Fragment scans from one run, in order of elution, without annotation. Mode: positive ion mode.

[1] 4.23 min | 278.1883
mz,intensity
278.1867,999
275.0776,107
273.7813,48
273.1241,72
262.1809,74
243.1656,97
241.9788,71
241.1926,132
233.1393,172
233.1134,118
231.1715,107
223.1738,51
219.0836,107
218.1080,67
218.0865,36
216.0892,103
206.1034,72
201.0838,105
191.0847,181
182.0694,93
181.1023,92
179.0951,65
178.0791,82
176.1517,101
169.0858,103
161.1362,76
149.0142,88
105.0714,101

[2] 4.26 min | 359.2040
mz,intensity
343.1956,131
342.2657,124
342.1427,137
341.2172,116
327.0848,139
324.1899,116
323.1957,149
321.1728,110
293.1725,120
271.0811,120
267.0769,104
263.1119,128
197.1998,108
185.1030,133
184.1629,200
183.1147,122
177.1243,122
177.0592,128
165.0786,118
164.0821,190
163.0768,999
163.0324,243
146.0818,151
145.0907,102
127.0280,126
125.0985,106
105.0338,216
91.0553,124

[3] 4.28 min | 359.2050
mz,intensity
357.1992,169
258.1777,123
255.1367,123
247.0798,171
239.1734,138
239.0739,148
238.0345,111
235.0928,111
227.1352,153
227.0986,125
217.1703,136
217.0887,121
210.1124,123
209.1194,219
190.0904,117
187.1274,121
186.1865,150
183.1292,111
179.1125,121
177.1194,125
163.1083,180
163.0733,999
163.0499,184
146.1436,113
140.1486,125
107.0472,144
105.0709,151
97.0683,117

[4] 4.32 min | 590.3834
mz,intensity
590.3899,516
588.3378,277
573.3029,269
515.2455,353
459.1677,277
381.1869,269
380.1811,294
367.2261,281
351.1873,424
349.1812,449
347.1782,264
338.0750,239
337.1126,533
337.0927,395
336.1727,243
307.1276,285
293.1347,273
283.1955,248
270.1265,340
266.1370,571
261.1153,999
247.1160,248
245.0650,340
229.1450,327
227.1466,327
169.9945,311
141.0903,248
125.0565,252

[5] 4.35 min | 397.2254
mz,intensity
397.2220,999
395.2367,140
395.1977,293
381.2611,142
380.2495,173
379.2587,188
378.2400,186
307.0817,151
284.0876,135
271.1306,155
261.1412,151
261.1104,151
251.1057,214
249.1902,133
227.1254,293
223.1275,162
210.1172,149
209.1268,168
208.1328,195
195.0907,138
189.1019,157
189.0683,173
171.0991,142
163.0660,138
157.1184,146
156.0831,144
110.1039,160
103.0895,151

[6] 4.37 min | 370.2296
mz,intensity
368.2130,420
352.2635,218
351.2308,455
340.2416,181
333.2069,224
317.0788,196
311.1766,190
292.1463,190
281.1325,999
277.2166,277
253.1218,174
252.1784,215
241.1957,209
230.9710,196
222.1265,174
220.1058,237
209.1215,258
199.0989,187
196.1320,268
195.1070,321
187.1276,190
180.0925,196
165.1333,196
151.1122,215
109.0985,202
107.0737,205
93.0653,227
81.0751,177

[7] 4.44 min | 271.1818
mz,intensity
255.1717,522
254.2172,402
254.1786,999
252.1906,316
251.2127,362
248.1721,287
247.0851,264
235.2111,356
235.1630,316
234.1725,304
218.1849,224
210.1136,264
205.0831,425
195.1681,258
180.1464,316
171.0941,212
163.1017,132
157.0790,264
149.0496,287
121.0924,408
99.0435,218

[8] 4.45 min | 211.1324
mz,intensity
211.1288,999
201.0764,18
193.1236,436
193.0864,75
175.1476,64
175.1189,65
168.1096,105
163.0859,82
162.1040,57
150.9514,35
149.0593,187
147.0848,57
139.0456,52
111.0239,69
105.0386,140
105.0228,98
102.0630,122
95.1239,26
95.0878,102
95.0529,79
95.0186,79
93.0737,64
91.0589,116

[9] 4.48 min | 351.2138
mz,intensity
351.2119,999
349.2057,245
335.2225,195
335.1797,51
335.1335,47
317.2030,161
315.2008,66
315.1724,53
307.2171,48
276.1775,48
270.1682,61
261.0953,53
258.1881,46
255.0740,50
247.0396,54
239.1269,59
217.1580,55
209.0999,48
190.1315,46
176.1164,49
173.1027,54
166.0798,54
163.1153,59
159.1163,66
157.1266,57
152.1412,53
109.0694,58
83.0741,46

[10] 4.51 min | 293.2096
mz,intensity
293.2073,999
291.1496,273
277.2231,415
276.1784,199
276.1259,270
275.1902,770
274.1773,260
257.1474,216
257.1129,179
247.2095,219
232.1419,172
223.1302,179
213.1004,182
183.1024,196
180.1019,186
177.1293,317
157.0859,179
153.0921,307
151.1116,192
149.1036,307
137.0958,223
127.1100,270
124.0513,169
109.1004,412
99.0817,172
97.0635,358
95.0820,250
77.0372,267

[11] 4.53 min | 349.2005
mz,intensity
349.1966,999
347.1617,85
331.1960,80
318.1862,53
293.2385,57
291.1718,84
290.0917,55
286.1848,59
274.2059,93
248.0817,64
241.0721,71
203.1256,81
189.1091,85
187.0789,51
187.0340,53
177.0236,52
173.0992,57
164.1363,59
159.0724,53
145.1075,82
141.1253,72
133.0609,53
124.1125,101
115.0677,61
113.0474,52
104.9652,73
97.0720,74
95.0871,61

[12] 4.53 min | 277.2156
mz,intensity
275.1974,336
261.1993,537
259.1270,847
241.1829,159
238.0494,269
234.1420,445
213.1265,495
212.9339,461
201.1271,403
199.1117,344
191.0783,352
181.1270,369
178.1294,302
177.1156,352
169.1251,361
168.1156,520
165.1146,361
161.1327,604
149.1242,302
135.1168,378
135.0833,344
133.0881,411
131.0855,478
125.0605,495
119.0925,478
109.1069,487
95.0852,999
95.0525,344

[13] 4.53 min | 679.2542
mz,intensity
677.4020,86
677.3336,156
474.2571,65
435.1899,68
383.1406,116
367.2455,91
367.2185,102
367.1779,77
366.1346,182
365.1992,67
365.1323,999
353.2285,164
351.2159,368
351.1626,96
350.1953,99
349.2005,197
347.1757,87
338.1089,158
337.1025,636
337.0454,122
335.2239,106
335.1833,70
291.1577,65
268.0534,74
251.0922,68
237.1551,112
197.0817,72
95.0684,65

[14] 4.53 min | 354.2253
mz,intensity
352.2205,587
345.6951,287
339.2019,379
337.2357,633
335.2305,999
335.1674,431
319.1944,320
317.2168,516
307.1506,405
259.1820,281
259.1580,300
231.1924,379
228.1640,274
227.1820,372
222.0587,366
219.1785,346
210.0674,313
185.0872,333
183.0424,379
167.1081,313
163.1056,392
153.0815,516
143.0852,333
141.1353,274
135.0294,424
123.0413,476
115.0362,418
111.0832,326

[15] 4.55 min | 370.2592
mz,intensity
370.2577,999
368.2415,129
368.2171,114
359.2421,95
354.2623,86
353.2777,192
353.2084,89
351.2021,83
334.2255,76
306.2142,103
300.2164,77
287.1967,75
280.1257,76
247.2144,85
219.0594,75
209.1585,77
201.0464,86
199.1675,79
184.0736,97
183.1243,79
180.0806,75
170.1031,115
165.0177,75
161.0999,75
159.1078,79
155.0484,84
153.1294,79
121.0948,93

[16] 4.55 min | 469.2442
mz,intensity
469.2472,999
467.2775,387
467.2408,442
467.1848,317
453.2264,225
451.2294,254
449.3275,236
383.2309,214
309.1287,206
307.1692,229
305.1691,206
295.2082,288
293.2097,347
280.1915,217
261.1181,369
247.1359,206
247.0944,251
243.1751,313
227.1131,324
199.1503,251
169.0508,269
168.1468,210
166.1163,247
163.0815,203
156.1429,217
113.0992,243
107.0510,214
83.0384,217

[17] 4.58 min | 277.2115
mz,intensity
261.1339,390
260.1497,500
259.2100,999
259.1723,518
249.2139,390
242.2010,500
241.1644,409
233.1212,599
232.2155,436
218.0997,481
207.1115,590
205.1005,409
195.0897,418
191.0724,681
189.1260,463
189.0619,390
177.1314,500
177.0142,454
163.1620,527
159.0974,681
150.1399,663
147.1030,518
127.1091,608
120.0728,527
111.1129,390
105.0719,871
94.0792,427
85.0667,481

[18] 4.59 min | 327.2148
mz,intensity
325.1921,879
309.2029,781
309.1770,464
308.1925,743
307.1671,502
294.2145,366
293.2045,802
292.1898,415
291.1976,917
290.1903,366
289.1827,950
281.1975,382
277.2176,382
273.1814,475
251.1651,431
233.1577,524
221.1407,426
209.1277,721
195.1729,475
195.0958,535
191.1126,410
189.1130,584
165.1317,999
159.1044,459
151.1061,644
143.1057,519
125.0977,791
121.1027,568

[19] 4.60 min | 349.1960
mz,intensity
349.1990,999
347.1727,573
333.3122,120
333.2114,223
317.1644,110
311.1969,124
295.0627,120
285.1079,124
259.1494,133
256.1843,103
231.1706,105
219.0528,114
203.1739,122
195.0951,160
189.0943,124
181.0809,160
179.1138,158
179.0722,129
177.1254,120
174.0938,137
165.0520,795
155.1044,110
153.0925,118
153.0103,135
149.0484,143
121.0984,116
107.0483,154
86.0977,150

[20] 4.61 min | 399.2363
mz,intensity
399.2356,999
397.2007,320
383.2259,244
380.2646,190
379.2467,308
365.2333,327
357.1382,197
351.2222,311
326.2531,203
307.1896,178
283.1967,352
282.1792,231
277.2037,270
269.1299,304
228.1353,216
226.1284,181
215.0417,193
213.1156,178
211.1854,184
211.1088,380
189.1197,174
184.1031,184
183.0960,184
138.0954,174
111.0847,200
111.0606,200
97.0973,279
81.0568,190

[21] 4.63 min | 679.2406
mz,intensity
677.3738,56
677.2786,41
376.1800,41
369.1909,71
367.2004,176
367.1302,41
366.1371,337
365.1794,184
365.1337,999
353.1044,64
352.2079,51
351.2220,49
351.1940,98
351.1563,89
349.1981,62
348.1949,53
338.1075,104
337.1848,44
337.1041,558
335.1827,136
333.1910,41
298.1771,52
295.1915,48
293.2152,93
293.1618,40
271.0574,42
255.1476,42
240.1882,44

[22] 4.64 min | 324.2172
mz,intensity
324.2213,999
308.1872,110
307.2003,219
306.2012,206
305.2447,93
305.2045,169
305.1657,126
291.2029,124
289.1816,217
287.1644,99
263.1591,94
263.1167,113
239.0810,91
226.1436,190
219.1729,127
212.0897,86
208.1337,644
208.0914,116
185.1539,154
183.0862,86
181.0756,99
173.1388,127
170.1249,103
167.1383,89
157.0986,123
112.0817,119
109.0610,97
93.0770,110

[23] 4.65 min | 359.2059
mz,intensity
357.1858,203
345.2590,175
339.2177,326
339.1671,354
323.1777,233
321.2132,240
315.2033,216
297.2340,185
281.0719,237
277.1885,189
235.1576,220
229.1473,182
215.0964,185
210.1713,179
189.0927,223
179.0746,206
175.0738,203
167.1042,179
167.0692,199
163.0747,999
154.1252,233
153.0527,192
150.0615,203
133.1060,175
121.0978,216
113.0944,206
113.0569,247
81.0648,179

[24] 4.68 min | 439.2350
mz,intensity
437.3402,887
437.2401,785
425.1792,626
423.0012,523
333.1384,738
327.2087,542
325.1144,635
308.2597,999
303.0903,654
302.2071,579
297.1563,775
294.2279,532
287.1499,486
283.1259,495
263.1606,486
254.1553,766
244.9981,504
209.0890,663
195.0864,663
178.1167,495
155.1075,486
150.0618,532
143.1107,607
143.0957,560
125.0967,569
115.0695,542
95.0494,514
83.0808,486

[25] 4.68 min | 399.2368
mz,intensity
399.2397,999
397.2114,313
397.1282,168
381.1851,222
379.2550,409
379.2010,238
365.2656,313
355.2206,168
351.1802,187
283.1066,161
279.1604,187
274.0716,161
269.1418,168
257.0452,171
233.1453,187
227.1364,338
227.0889,181
207.1384,164
203.0258,222
193.1499,264
191.1068,174
189.1162,164
177.0628,248
175.0942,232
137.1337,193
135.0036,235
109.1061,338
86.0959,184

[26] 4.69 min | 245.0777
mz,intensity
245.0753,999
243.0877,66
227.1253,52
218.0370,37
190.1093,40
155.0206,74
154.0798,42
151.1128,87
125.0715,45
99.0803,80

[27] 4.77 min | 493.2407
mz,intensity
491.3019,999
491.2692,547
490.3223,563
478.2898,650
473.2369,476
461.3380,706
461.2776,484
449.0231,515
385.2340,555
367.2224,547
345.2784,547
335.2115,539
317.1924,888
306.1389,523
301.1412,484
288.1853,571
276.1993,508
254.2089,523
237.0365,515
220.1010,547
199.1301,650
184.0945,460
161.0670,484
160.9957,476
159.0816,642
153.1265,531
127.1095,508
107.0865,500

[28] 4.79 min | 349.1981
mz,intensity
349.1944,999
347.2648,118
347.1719,93
347.1356,138
333.2091,166
331.1923,88
313.1652,74
303.1754,77
293.1965,77
291.1593,109
279.2354,72
275.0845,74
267.0829,72
255.1886,70
251.1008,107
233.1396,71
222.0903,72
221.0716,61
219.1089,71
217.1083,68
203.0932,63
188.0738,63
170.1258,116
169.0922,91
167.0768,61
154.1276,79
125.0822,89
119.0595,86

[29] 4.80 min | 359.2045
mz,intensity
357.2482,200
341.1553,185
340.2131,174
323.2126,197
279.2480,177
273.0868,208
229.0680,188
221.0361,188
215.1258,265
207.1033,305
207.0501,168
205.1647,174
199.0940,283
190.1056,211
189.1058,237
169.1068,191
169.0845,194
167.0978,237
163.0774,999
163.0401,166
157.0903,168
153.0883,442
132.1089,223
125.0925,194
121.1015,163
107.0511,348
105.0027,185
95.0834,157

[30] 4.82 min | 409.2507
mz,intensity
409.2556,999
407.2256,198
391.2027,145
389.2281,93
379.2245,86
374.2466,96
363.2841,96
333.1605,110
320.2416,91
291.1897,115
273.1298,91
235.1649,101
227.1482,93
226.1071,96
212.0596,108
195.0912,130
189.1186,95
187.1446,117
187.1118,123
183.0982,103
181.1049,120
175.0971,91
161.1001,101
151.1062,86
133.0851,93
98.0203,105
97.0312,149
93.0675,123

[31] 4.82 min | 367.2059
mz,intensity
365.2348,100
365.1915,213
365.1375,999
351.2343,174
351.1836,94
350.1352,102
349.2600,112
347.2216,87
337.1694,95
334.3144,121
331.1957,182
330.1762,116
275.2082,191
275.1854,92
249.0786,102
243.0940,117
239.1273,106
237.1378,117
229.1500,100
219.1011,107
195.0947,135
191.0263,107
179.0655,88
175.1250,95
165.1323,102
163.1483,90
153.0858,87
99.0483,100

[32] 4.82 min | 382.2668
mz,intensity
380.2780,432
366.2780,581
366.2339,362
366.1498,475
339.1510,354
337.1117,404
310.1345,390
291.1816,524
290.1266,354
254.1915,532
237.1031,404
231.1572,347
224.1931,354
224.1674,475
224.1148,418
211.0858,369
205.0861,602
195.0999,794
193.1209,454
189.1616,518
185.0910,404
165.0890,652
156.1018,404
148.0492,999
130.0897,404
123.0794,446
99.0825,524
95.0931,369

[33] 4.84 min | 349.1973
mz,intensity
349.1960,999
347.1961,83
347.1396,86
331.2717,66
311.2552,56
294.2179,57
285.2109,62
277.1470,73
249.1807,61
241.1463,72
228.2083,85
223.1246,63
223.0988,155
220.1358,81
202.0722,65
195.1035,80
187.0954,86
173.0770,63
172.1580,68
165.0921,63
163.0415,76
149.1016,66
138.0889,78
125.0962,57
113.0973,93
113.0563,77
97.0260,61
89.0500,73

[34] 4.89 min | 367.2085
mz,intensity
365.2330,69
365.1357,999
365.0650,64
350.1954,49
349.1063,50
347.2039,78
333.1610,53
281.1381,106
266.1254,58
259.2006,53
255.1243,77
250.1365,58
249.1167,68
249.0679,74
230.1296,52
225.0717,48
223.0963,76
223.0736,49
211.1329,50
195.1015,154
191.0959,57
181.1539,49
172.0185,49
127.1176,50
126.0274,64
121.1188,52
97.0656,64
97.0421,58

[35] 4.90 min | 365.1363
mz,intensity
365.1407,999
363.2321,81
363.2069,63
347.2198,48
347.1951,62
285.1820,52
281.1283,59
277.1835,50
263.1336,73
263.0886,44
259.1263,48
258.1322,47
251.1276,76
243.0936,62
237.0876,53
223.0809,60
210.1064,48
195.0987,47
181.1161,60
181.0883,46
168.0741,43
163.1072,53
150.1320,45
127.0257,49
121.1051,56
110.0692,43
107.0772,61
92.0608,46

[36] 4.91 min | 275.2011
mz,intensity
260.1712,377
259.2093,622
256.1423,500
255.1917,588
249.0976,766
239.1952,455
219.1377,699
217.1814,433
215.1755,289
215.1099,466
213.1583,810
207.1339,588
207.0978,133
205.1306,588
177.1191,200
175.1144,533
173.1157,211
171.0924,544
165.1270,433
163.1384,999
150.1017,566
147.1216,455
145.0742,333
135.0764,533
107.0893,722
95.0849,544
91.0344,611

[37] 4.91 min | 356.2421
mz,intensity
354.2816,324
354.2047,371
340.2156,273
339.1821,463
337.1612,314
336.2112,263
321.2144,324
309.2162,309
280.2214,314
279.2065,319
277.2210,330
277.1914,381
249.1509,263
235.2039,288
229.1035,917
228.1328,273
223.1485,273
189.1138,422
189.0618,273
179.0707,299
165.0844,999
159.0999,463
157.1237,288
141.0887,366
133.0952,283
123.0821,448
105.0713,288
95.0890,376

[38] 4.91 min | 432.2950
mz,intensity
432.2893,999
430.2662,329
414.2688,335
413.2969,329
413.1980,434
361.2434,313
348.2453,285
328.1992,302
313.1418,313
296.2269,335
279.2188,280
277.2171,439
274.1569,439
261.1099,467
259.1613,373
246.1253,285
227.1316,274
226.1525,296
193.1153,302
192.0480,379
191.1357,401
185.0982,274
167.1001,412
159.0910,274
153.0989,412
137.0429,340
116.0547,313
109.0693,307

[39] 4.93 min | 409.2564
mz,intensity
409.2542,999
407.3307,43
407.2379,34
407.2090,34
393.2717,33
389.2773,44
389.2075,52
291.0907,32
283.1369,38
269.1216,32
259.1158,33
249.1253,38
247.2205,33
246.0934,37
241.1259,38
234.0867,36
231.2083,31
209.1619,29
199.0995,29
194.0713,32
187.1037,34
177.1290,32
167.1101,42
141.0941,32
133.0882,45
125.0849,39
99.0835,45
95.0886,37

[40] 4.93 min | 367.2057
mz,intensity
367.2085,315
365.2300,374
365.1418,999
361.2075,73
351.2590,88
331.2800,132
311.1480,98
277.2387,73
251.1157,82
249.1034,67
247.1923,66
245.1078,144
236.1358,83
229.1454,220
221.1279,76
210.1231,96
206.1472,76
205.1925,74
199.0997,77
198.1093,73
195.0960,82
187.1326,66
175.1012,87
171.1076,67
151.1057,74
135.0207,89
125.0955,128
99.0760,67

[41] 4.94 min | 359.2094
mz,intensity
359.2081,803
357.2210,371
353.1902,260
341.1788,350
339.2596,264
339.1764,203
321.2370,720
307.1493,218
262.2187,232
245.1175,189
239.1623,464
232.0653,214
225.1066,193
212.1913,200
209.1200,300
197.1170,567
189.1337,196
185.0986,207
173.1093,189
164.0715,200
163.0759,999
157.1221,235
151.1135,450
139.0744,221
133.0994,235
130.1638,189
129.0410,218
99.0745,221

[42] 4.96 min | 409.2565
mz,intensity
409.2591,999
407.2612,408
393.2517,229
376.3192,273
373.1927,255
346.2700,282
319.1923,278
309.2066,296
304.1010,296
299.2071,309
293.2105,426
293.1878,282
291.1492,242
256.1371,296
249.1087,220
237.1156,224
225.0975,327
219.1545,291
213.0630,220
198.1441,237
197.1689,229
196.1701,331
195.1229,229
183.1053,229
157.1028,237
135.0900,255
124.1160,224
95.0510,264

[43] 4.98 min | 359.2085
mz,intensity
357.2566,160
342.2121,133
341.2206,150
341.1872,525
340.9827,148
327.2083,158
317.0131,143
303.1829,150
279.2083,178
277.1906,153
251.1083,217
239.1678,355
216.0857,138
210.1324,145
201.1496,155
197.1128,173
189.1095,407
189.0706,150
187.1431,168
164.0644,148
163.0759,999
157.1238,175
153.0820,237
139.1104,145
125.0988,158
105.0398,370
83.0470,160
79.0499,160

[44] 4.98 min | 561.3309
mz,intensity
561.3392,999
559.3618,219
559.3204,373
559.2757,596
558.3662,198
543.3749,256
424.2321,269
387.2384,360
387.2070,219
373.2202,394
372.2556,259
337.1021,310
333.1400,219
321.2055,262
319.1979,340
317.2325,232
287.0871,242
279.2314,242
251.1010,198
250.0957,198
247.0851,219
229.0861,323
227.1291,320
213.1159,293
213.0963,242
198.0767,198
126.1032,198
95.0885,225

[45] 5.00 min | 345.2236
mz,intensity
328.2022,141
327.2199,615
327.1879,231
311.2008,72
309.2064,171
308.2282,84
293.2164,84
267.0554,77
249.1953,84
205.1610,75
203.1201,96
195.1054,83
190.1243,77
189.1124,999
187.1010,171
181.0846,75
171.0984,199
164.0753,403
163.0773,681
160.9947,71
151.0761,122
143.0692,69
137.1000,84
125.1032,75
107.0475,83
105.0351,333
101.0122,81
95.0922,161

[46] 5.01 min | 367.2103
mz,intensity
365.2885,80
365.2241,88
365.1908,111
365.1418,999
353.2045,58
350.2227,68
348.2239,103
326.2509,52
319.2156,52
307.1315,52
295.1811,79
291.9984,52
277.1401,66
251.0311,58
245.1858,56
239.0587,52
229.1455,53
227.1214,57
181.0849,62
177.1612,71
174.0181,52
168.1044,69
167.0855,63
149.0539,66
146.0200,52
115.0409,57
111.0825,56
79.0529,55

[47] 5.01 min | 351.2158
mz,intensity
349.2006,999
345.9466,351
334.2225,418
333.1913,382
316.2354,436
265.1422,333
263.0866,436
253.1400,339
249.2171,315
247.1103,357
239.1845,363
239.0591,327
236.1699,394
231.1411,345
223.1651,430
213.0449,339
211.0986,388
197.0997,297
196.1349,394
181.1089,309
173.1071,382
165.1383,345
144.1149,503
143.1087,297
135.1087,297
125.0528,327
124.0882,303
95.0885,345

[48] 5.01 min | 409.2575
mz,intensity
409.2551,999
407.2151,153
393.3269,127
391.1424,73
375.3049,164
349.1392,87
346.1721,84
321.1572,84
309.1486,95
302.1904,82
292.1453,84
291.1620,87
269.1327,83
249.1476,97
241.1862,84
240.2055,79
240.1646,91
222.1884,88
202.1477,75
180.1183,76
177.1525,82
173.0820,84
167.0216,80
163.0734,91
131.1227,94
121.0987,73
95.0542,76
81.0654,86

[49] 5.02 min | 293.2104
mz,intensity
293.2067,999
277.2224,730
275.2007,447
275.1653,142
265.2123,166
259.2026,322
254.7634,114
253.1858,112
247.9969,118
247.2092,185
233.0864,118
217.1411,125
197.1215,110
191.1349,110
189.1117,472
181.1169,112
179.1374,134
177.1260,308
169.1255,176
163.1100,219
159.1190,215
151.0756,116
133.0995,159
107.0746,134
99.0787,112
97.1040,121
95.0916,235
93.0691,271

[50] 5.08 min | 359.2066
mz,intensity
359.2073,242
357.1690,205
356.8259,252
343.1978,314
342.1899,222
341.1915,355
322.2103,222
277.2179,334
267.1714,245
203.1264,228
202.0945,205
195.0942,317
185.1188,293
179.0658,245
169.1201,293
167.1079,999
164.1237,239
163.0736,562
149.0950,245
135.1105,205
133.1033,440
132.0918,211
123.0812,245
114.0978,235
113.0994,675
107.0891,532
105.0347,532
91.0559,208

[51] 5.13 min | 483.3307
mz,intensity
465.3114,134
463.2723,130
448.2507,121
447.2408,149
365.2302,328
307.1550,173
296.2323,127
295.2205,809
294.2108,159
294.1959,140
293.2103,446
279.2282,121
278.2204,140
277.2151,501
277.1654,129
276.1973,116
266.1509,137
259.0773,110
216.1470,115
211.1176,152
190.1124,250
189.1115,999
179.1427,155
175.1314,121
171.0964,166
161.1178,149
151.0740,113
97.0677,173

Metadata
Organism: Homo sapiens
Mass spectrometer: maXis
Run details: method: reverse phase C18, positive ESI, maXis II; extract: 80% methanol; material: skin swab; clinical group: deceased; treatment: decomposition of donor body outdoors
Dataset: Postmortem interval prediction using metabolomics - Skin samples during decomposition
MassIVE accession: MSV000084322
